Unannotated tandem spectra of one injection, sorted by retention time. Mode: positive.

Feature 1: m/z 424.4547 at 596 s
+++ (above 20% of base peak): 424.4562
++ (5-20%): 133.0869; 175.1486; 200.2031; 203.1519; 214.2535; 399.9512

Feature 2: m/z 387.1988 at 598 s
+++ (above 20% of base peak): 385.2551; 387.1991
++ (5-20%): 339.3472; 341.1916; 342.1875; 371.2238; 385.2871

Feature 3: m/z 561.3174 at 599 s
+++ (above 20% of base peak): 264.2682; 546.5270; 559.3814; 561.3231
++ (5-20%): 101.0620; 252.2679; 265.2750; 282.2816; 313.2025; 443.2693; 473.2912; 515.3254; 528.5168; 547.5267
+ (below 5%): 205.1933; 227.2054; 499.3762; 503.2749

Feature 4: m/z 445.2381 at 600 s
+++ (above 20% of base peak): 445.2423
++ (5-20%): 207.1025; 306.2007; 402.2212; 442.3294; 443.2601; 443.3225
+ (below 5%): 90.9754; 152.0853; 167.0321; 183.0564; 442.7237; 442.8725

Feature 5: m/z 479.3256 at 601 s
+++ (above 20% of base peak): 479.3198
++ (5-20%): 83.0483; 98.9818; 117.0955; 137.0608; 203.1771; 226.9531; 267.1719; 309.2879; 435.3571; 436.3646; 462.2841; 476.4115
+ (below 5%): 329.1445

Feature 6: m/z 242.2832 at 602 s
+++ (above 20% of base peak): 242.2822
+ (below 5%): 112.1147; 173.1356; 175.0748

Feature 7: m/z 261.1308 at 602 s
+++ (above 20% of base peak): 261.1300
++ (5-20%): 132.1038; 216.1141; 218.1639; 234.9028; 258.8576
+ (below 5%): 90.9780

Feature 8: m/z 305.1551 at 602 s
+++ (above 20% of base peak): 305.1553
++ (5-20%): 113.0568; 151.1489; 207.1029; 303.2951

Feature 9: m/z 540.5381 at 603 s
+++ (above 20% of base peak): 256.2621; 270.2847; 284.2982; 522.5203; 523.5183; 537.2499; 540.5382
++ (5-20%): 81.0710; 178.1104; 242.9867; 266.2816; 281.3014; 282.2790; 537.4441; 537.5398; 537.6179; 538.2643; 538.5886

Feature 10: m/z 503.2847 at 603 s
+++ (above 20% of base peak): 503.2817
++ (5-20%): 196.1163; 327.2249; 353.1976; 370.2308; 388.1437; 401.2223; 457.2725; 482.1669; 488.4677; 501.3288; 501.3825
+ (below 5%): 387.1607; 400.2354; 412.2962; 443.3318; 457.0735

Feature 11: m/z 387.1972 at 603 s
+++ (above 20% of base peak): 387.1968
++ (5-20%): 257.1078; 283.1638; 325.9500; 341.1967; 371.2266; 384.3546; 385.2227; 385.2514; 385.2958
+ (below 5%): 220.8413; 384.0738; 385.1496

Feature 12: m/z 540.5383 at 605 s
+++ (above 20% of base peak): 256.2618; 270.2809; 522.5264; 523.5234; 540.5353
++ (5-20%): 116.9850; 210.2110; 228.1752; 253.2751; 266.2836; 284.2916; 313.1677; 504.5080; 520.4984; 524.5272; 537.4458; 538.4493; 538.5268

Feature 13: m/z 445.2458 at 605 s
+++ (above 20% of base peak): 443.3210; 445.2425
++ (5-20%): 132.1020; 139.0565; 193.8233; 320.2261; 325.1760; 399.2336; 418.2307; 442.2468; 442.4317; 443.2254
+ (below 5%): 248.1799; 255.2322; 353.2157; 429.0952

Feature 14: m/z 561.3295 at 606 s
+++ (above 20% of base peak): 559.3865; 559.5252; 561.3214
++ (5-20%): 125.0960; 147.1193; 165.1609; 193.1633; 264.2578; 299.1187; 309.1917; 341.1954; 387.2108; 458.0022; 473.2580; 495.2959; 522.4316; 545.5024; 546.5226

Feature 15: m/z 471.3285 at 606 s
+++ (above 20% of base peak): 471.3345
++ (5-20%): 87.0416; 151.0776; 243.1667; 267.2742; 283.1868; 302.1223; 425.3455; 427.2700; 427.2918; 431.4122; 452.4402; 467.2909; 468.2390; 468.4522; 468.5140; 469.3216; 469.4025

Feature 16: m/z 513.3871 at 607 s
+++ (above 20% of base peak): 147.0397; 283.1741; 513.3884
++ (5-20%): 89.0529; 165.0459; 176.1131; 222.1416; 336.8004; 397.2432; 449.3599; 465.2454; 465.3853; 466.3816; 475.4123; 510.2693; 510.3706; 510.4184; 510.4941

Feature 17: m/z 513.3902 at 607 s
+++ (above 20% of base peak): 513.3843
++ (5-20%): 147.0393; 229.1406; 281.3012; 310.3239; 510.2609; 510.4007; 510.5941; 511.4081
+ (below 5%): 83.0895; 148.0410; 239.1443; 255.2326; 377.3226; 442.9428; 494.3516; 505.7875; 510.5661

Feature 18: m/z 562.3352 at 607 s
+++ (above 20% of base peak): 559.3843; 560.3847; 562.3347
++ (5-20%): 86.0570; 147.1160; 226.1156; 270.8007; 276.1855; 281.2859; 299.0456; 309.3312; 327.2916; 439.2381; 515.3163; 545.2824; 555.9649; 558.0225; 559.8217

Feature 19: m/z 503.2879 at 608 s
+++ (above 20% of base peak): 503.2817
++ (5-20%): 145.1080; 168.0769; 368.1136; 457.2735; 501.4591
+ (below 5%): 161.0548; 227.1995; 399.2451; 416.2403; 459.3176; 501.2887; 501.3521

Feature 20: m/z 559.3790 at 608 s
+++ (above 20% of base peak): 559.3766
++ (5-20%): 87.0442; 124.0866; 307.1678; 319.2115; 412.2762; 510.4163; 515.3107; 556.3294; 556.3704; 557.3785
+ (below 5%): 155.9653; 158.0983; 178.1158; 261.8275; 299.0550; 423.0289; 556.4427

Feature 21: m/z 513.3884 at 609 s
+++ (above 20% of base peak): 147.0397; 513.3873
++ (5-20%): 89.0618; 133.0869; 243.2197; 256.2388; 273.3342; 380.3437; 466.3350; 469.3429; 476.2776; 480.2902; 510.3471; 510.4674; 511.3173; 511.4141
+ (below 5%): 467.3678; 510.6043

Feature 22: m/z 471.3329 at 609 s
+++ (above 20% of base peak): 471.3299
++ (5-20%): 87.0435; 123.0786; 185.1355; 190.1341; 250.1345; 347.9278; 423.3380; 468.3667; 468.5459; 469.1860; 469.3315; 469.3698; 469.5513
+ (below 5%): 193.1599; 355.2308; 468.2780; 469.2462

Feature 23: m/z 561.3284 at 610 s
+++ (above 20% of base peak): 559.3822; 561.3245
++ (5-20%): 124.0863; 132.0976; 135.1230; 284.2874; 310.3037; 387.2361; 392.2076; 515.3278; 528.5172; 546.5352; 551.9868; 559.3265; 559.5156
+ (below 5%): 295.1234; 457.2779; 542.4032

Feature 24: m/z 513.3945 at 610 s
+++ (above 20% of base peak): 133.0228; 147.0371; 510.3963; 510.5853; 510.6188; 511.4050; 513.3879
++ (5-20%): 101.0978; 127.1502; 205.1091; 256.2632; 275.2957; 281.2554; 301.1617; 329.1604; 420.3499; 425.3343; 426.3244

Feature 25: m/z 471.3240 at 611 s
+++ (above 20% of base peak): 471.3260
++ (5-20%): 228.1354; 230.1065; 284.1736; 293.1305; 469.1978; 469.2379
+ (below 5%): 149.0223; 181.0789; 469.3464; 469.5413

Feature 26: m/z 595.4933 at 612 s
+++ (above 20% of base peak): 595.4946
++ (5-20%): 87.0460; 170.1082; 183.1216; 189.1628; 205.1001; 229.9326; 284.2658; 310.2963; 313.2555; 339.2972; 507.0278; 511.2255; 532.3979; 592.3735; 593.3168; 593.4746; 593.9874

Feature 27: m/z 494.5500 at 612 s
+++ (above 20% of base peak): 87.0413; 221.2122; 267.1732; 287.2189; 350.1635; 437.2027; 450.9831; 461.4765; 492.5498; 492.9594

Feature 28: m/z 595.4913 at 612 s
+++ (above 20% of base peak): 595.4922
++ (5-20%): 145.1176; 177.1182; 197.1273; 203.1240; 206.1351; 255.2260; 310.3117; 339.0836; 433.2998; 481.3203; 531.3312; 572.4286; 575.5112; 592.3583; 593.4042; 593.8988
+ (below 5%): 589.8566

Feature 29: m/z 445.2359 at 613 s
+++ (above 20% of base peak): 443.3022; 445.2407
++ (5-20%): 107.0891; 221.0803; 396.1876; 399.2280; 400.2342; 443.3364
+ (below 5%): 106.0736; 162.1385; 199.1518; 342.1991; 399.1895; 409.1132; 428.2949; 443.4424

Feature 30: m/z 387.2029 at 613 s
+++ (above 20% of base peak): 387.1982
++ (5-20%): 271.1057; 341.1895; 371.2367; 385.2583; 385.2927
+ (below 5%): 246.1513; 347.2355

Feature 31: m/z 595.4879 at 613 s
+++ (above 20% of base peak): 595.4925
++ (5-20%): 152.0730; 261.1819; 292.3033; 353.2334; 367.2607; 399.2123; 407.7435; 476.4625; 506.0834; 555.4604; 576.6123; 593.3654
+ (below 5%): 81.0316; 89.0605; 183.2182; 356.9740; 592.4303

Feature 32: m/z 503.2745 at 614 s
+++ (above 20% of base peak): 503.2801
++ (5-20%): 146.0562; 189.1241; 203.1185; 369.2155; 394.2327; 411.2483; 418.9542; 420.0003; 458.2783; 487.4213; 501.3300
+ (below 5%): 446.3179; 500.3497; 501.0005; 501.2696

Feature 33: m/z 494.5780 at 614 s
+++ (above 20% of base peak): 139.0356; 155.0125; 175.1451; 187.0336; 199.1669; 235.2354; 295.1655; 309.0466; 395.2126; 434.2188; 435.2551; 435.3593; 437.2493; 442.3770; 453.3264; 489.8016; 491.2957; 492.4275

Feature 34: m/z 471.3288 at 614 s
+++ (above 20% of base peak): 471.3304
++ (5-20%): 85.1029; 87.0441; 158.9831; 381.2282; 398.1552; 409.1818; 427.2996; 430.1887; 468.3024; 469.2368
+ (below 5%): 309.8138; 428.4066; 465.1163; 468.3442; 468.4296

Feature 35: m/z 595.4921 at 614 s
+++ (above 20% of base peak): 593.4751; 595.4995
++ (5-20%): 89.0607; 178.9644; 299.3183; 328.2309; 373.2631; 507.5684; 539.2460; 547.4892; 587.0103; 593.3608; 593.4235
+ (below 5%): 133.0832; 331.1556; 556.4379; 592.5649; 593.3109

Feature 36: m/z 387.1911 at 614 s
+++ (above 20% of base peak): 133.0858; 341.2039; 385.2568
++ (5-20%): 177.1117; 283.1481; 357.2814; 380.9665

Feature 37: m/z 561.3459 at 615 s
+++ (above 20% of base peak): 559.3801; 559.5215
++ (5-20%): 89.0606; 147.1010; 159.1212; 181.1567; 272.1742; 298.2600; 311.3088; 457.2690; 513.3442; 515.3071; 516.3049; 543.3537; 558.3195; 558.3894
+ (below 5%): 242.2772; 329.1860

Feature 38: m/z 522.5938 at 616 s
+++ (above 20% of base peak): 87.0548; 121.0994; 207.1375; 263.2042; 269.2669; 284.2848; 311.2080; 323.2356; 444.3105; 505.4139; 520.5000; 520.5635; 520.5850

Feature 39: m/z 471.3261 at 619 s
+++ (above 20% of base peak): 471.3270
++ (5-20%): 171.1380; 263.0714; 380.3155; 454.3260; 469.2655; 469.3536
+ (below 5%): 468.2566; 468.3851; 468.5480; 469.4429

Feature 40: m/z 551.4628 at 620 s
+++ (above 20% of base peak): 551.4664
++ (5-20%): 111.1242; 116.0691; 133.0771; 200.1217; 284.2929; 288.1851; 298.3102; 312.2933; 319.2178; 355.1957; 431.3236; 508.9895; 517.5210; 531.5045; 534.5267; 535.5315; 548.6226

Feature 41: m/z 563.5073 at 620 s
+++ (above 20% of base peak): 561.3265
++ (5-20%): 87.0458; 107.0870; 183.0624; 205.2014; 245.2189; 263.2298; 311.2942; 457.2717; 560.3868; 561.2657
+ (below 5%): 83.0484; 155.1051; 165.0541; 265.2461; 400.4317; 515.3212; 560.6716

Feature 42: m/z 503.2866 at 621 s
+++ (above 20% of base peak): 457.2607; 503.2838
++ (5-20%): 134.0656; 145.0482; 227.1998; 411.2639; 458.2750; 466.0668; 485.4036; 501.2829; 501.3435
+ (below 5%): 485.3471; 487.4322; 500.4018

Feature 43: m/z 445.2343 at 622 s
+++ (above 20% of base peak): 443.3331; 445.2402
++ (5-20%): 264.1624; 283.1475; 295.1450; 391.7120; 399.2414; 443.1668; 443.2988
+ (below 5%): 139.1519; 345.1843; 390.6947; 400.2464; 401.2554

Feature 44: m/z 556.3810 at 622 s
+++ (above 20% of base peak): 87.0471; 111.1164; 139.0743; 266.2816; 283.2569; 284.2699; 286.0099; 298.3192; 311.1805; 354.3037; 373.2333; 513.3369; 541.2408; 553.5246; 554.3748; 554.4268; 554.4730; 554.5455

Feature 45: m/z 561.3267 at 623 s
+++ (above 20% of base peak): 559.3846; 559.5233; 561.3265
++ (5-20%): 95.0859; 119.0870; 134.0890; 181.1481; 195.1728; 263.2311; 284.2977; 330.1216; 515.3133; 542.8162; 559.0551
+ (below 5%): 87.0428; 181.1313; 283.2676; 329.1949

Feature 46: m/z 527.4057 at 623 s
+++ (above 20% of base peak): 161.0562; 527.4018
++ (5-20%): 95.0806; 138.1597; 141.1688; 239.1095; 327.2020; 401.3954; 411.3151; 473.0108; 524.3604; 524.5771; 524.8320; 525.2626; 525.2975; 525.3771
+ (below 5%): 508.4537; 510.2343

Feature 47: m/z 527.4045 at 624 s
+++ (above 20% of base peak): 161.0571; 525.2880; 527.4071
++ (5-20%): 87.0422; 88.0478; 108.9377; 125.1352; 155.1416; 187.1570; 267.1732; 405.2516; 411.3263; 480.4007; 485.1172; 525.3771; 525.6071
+ (below 5%): 413.3305; 524.8307

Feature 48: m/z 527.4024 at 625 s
+++ (above 20% of base peak): 161.0546; 525.2813; 527.4092
++ (5-20%): 146.0085; 161.1293; 162.0581; 190.8948; 203.1782; 215.1259; 227.1980; 411.3226; 466.2448; 506.4899; 509.3707; 515.2294; 524.6102; 525.6036

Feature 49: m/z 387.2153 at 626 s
+++ (above 20% of base peak): 133.0860; 217.0593; 341.1946; 342.2008; 385.2551
++ (5-20%): 343.2029; 369.3931

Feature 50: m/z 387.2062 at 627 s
+++ (above 20% of base peak): 187.0580; 245.2243; 319.1083; 324.3268; 341.2019; 342.1924; 385.2579; 385.3016

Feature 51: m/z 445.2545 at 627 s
+++ (above 20% of base peak): 320.2397; 399.2330; 442.2748; 442.3686; 443.1642; 443.2981
++ (5-20%): 187.0361; 210.1166; 343.1735; 390.2150; 401.2306; 428.2150; 429.3720; 440.5128; 442.4514; 442.7727; 443.2482

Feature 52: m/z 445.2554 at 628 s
+++ (above 20% of base peak): 176.0729; 341.1848; 399.2206; 442.3721; 443.2495; 443.2951; 443.3231
++ (5-20%): 276.0282; 428.3596

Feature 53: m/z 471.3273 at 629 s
+++ (above 20% of base peak): 471.3262
++ (5-20%): 105.0708; 187.0326; 234.1719; 357.1743; 409.2195; 453.3239; 468.3660; 469.2731; 469.3224
+ (below 5%): 469.3637; 469.4416

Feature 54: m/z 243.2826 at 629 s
+++ (above 20% of base peak): 85.1026; 169.0830

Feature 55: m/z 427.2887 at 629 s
+++ (above 20% of base peak): 159.1121; 165.0865; 206.1255; 265.1017; 309.2808; 318.2371; 343.1935; 409.3247; 424.3782; 425.3274

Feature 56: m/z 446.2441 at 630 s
+++ (above 20% of base peak): 143.0696; 342.2011; 443.3372; 444.3035; 446.2452
++ (5-20%): 176.0703; 250.0964; 283.2670; 286.8155; 369.2884; 399.2261; 444.2481; 444.3424

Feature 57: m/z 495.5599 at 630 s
+++ (above 20% of base peak): 97.1000; 98.9861; 109.1031; 116.9917; 128.0504; 140.0345; 242.2568; 261.1649; 283.2677; 288.2038; 354.8292; 373.9857; 435.2176; 436.2714; 437.2162; 454.3393; 493.2238; 493.4339

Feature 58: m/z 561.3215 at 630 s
+++ (above 20% of base peak): 559.3865; 559.5167; 561.3195
++ (5-20%): 515.3201; 558.4131
+ (below 5%): 175.1331; 178.0638; 183.1441; 252.1088; 263.2502; 292.3065; 295.1891; 323.1445; 336.2935; 386.8487; 471.3134; 558.3378; 558.3672

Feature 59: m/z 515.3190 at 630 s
+++ (above 20% of base peak): 513.3412; 515.3217
++ (5-20%): 157.1020; 283.2629; 336.7911; 383.8201; 416.3898; 427.2664; 471.2969; 474.2838; 485.5893; 490.2384; 512.3818

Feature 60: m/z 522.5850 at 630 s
+++ (above 20% of base peak): 87.0530; 147.1166; 150.8559; 191.1105; 227.1968; 285.1772; 311.2971; 330.8140; 364.1613; 439.8041; 463.3306; 479.3241; 482.9558; 504.3152; 519.2618; 519.4643; 520.4807; 520.5698

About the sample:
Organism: Homo sapiens
MS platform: maXis
Study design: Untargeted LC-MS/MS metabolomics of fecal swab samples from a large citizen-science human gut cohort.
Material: feces
Clinical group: healthy
Extract: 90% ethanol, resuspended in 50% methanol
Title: AmericanGut3K dataset
